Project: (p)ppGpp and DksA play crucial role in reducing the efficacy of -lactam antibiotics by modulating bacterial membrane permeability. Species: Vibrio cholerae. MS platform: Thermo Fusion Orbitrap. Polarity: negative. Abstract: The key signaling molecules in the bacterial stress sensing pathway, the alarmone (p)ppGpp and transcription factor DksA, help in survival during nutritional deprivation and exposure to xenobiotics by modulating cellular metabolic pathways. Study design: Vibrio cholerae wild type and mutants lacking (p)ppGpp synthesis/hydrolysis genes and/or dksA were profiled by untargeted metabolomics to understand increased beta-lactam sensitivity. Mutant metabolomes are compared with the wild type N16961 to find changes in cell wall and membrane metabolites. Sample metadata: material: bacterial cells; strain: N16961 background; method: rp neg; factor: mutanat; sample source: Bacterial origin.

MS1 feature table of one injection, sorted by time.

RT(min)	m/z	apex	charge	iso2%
13.33	186.9340	4.0e3	-	-
13.33	236.9365	3.2e3	-	-
13.33	364.8964	2.9e3	-	-
13.33	377.0058	2.7e3	-	-
13.36	91.0141	1.5e4	-	-
13.36	171.8318	5.3e3	-	-
13.36	403.9075	4.1e3	-	-
13.36	142.9750	3.6e3	-	-
13.36	475.8379	3.3e3	-	-
13.36	212.9291	3.2e3	-	-
13.39	240.9530	4.0e3	-	-
13.39	216.8803	3.8e3	-	-
13.39	286.9189	3.4e3	-	-
13.39	159.9862	3.3e3	-	-
13.42	194.9886	4.3e3	-	-
13.42	354.9456	3.4e3	-	-
13.42	234.1582	3.0e3	-	-
13.42	212.9580	2.9e3	-	-
13.45	141.0189	3.9e3	-	-
13.45	282.8413	3.5e3	-	-
13.45	181.9472	3.3e3	-	-
13.45	147.9700	3.1e3	-	-
13.45	179.0560	3.0e3	-	-
13.47	203.8444	2.7e3	-	-
13.47	266.8510	2.6e3	-	-
13.47	232.9444	2.3e3	-	-
13.50	132.0301	3.7e3	-	-
13.50	285.9431	3.3e3	-	-
13.53	88.9879	4.6e3	-	-
13.53	562.0419	4.2e3	-	-
13.53	174.8287	4.2e3	-	-
13.53	349.9122	3.6e3	-	-
13.53	85.0293	3.2e3	-	-
13.56	90.9935	1.2e4	-	-
13.56	74.0246	4.2e3	-	-
13.56	94.9948	2.8e3	-	-
13.59	135.0450	2.7e3	-	-
13.59	232.9351	2.7e3	-	-
13.62	222.9848	3.7e3	-	-
13.62	313.8807	3.5e3	-	-
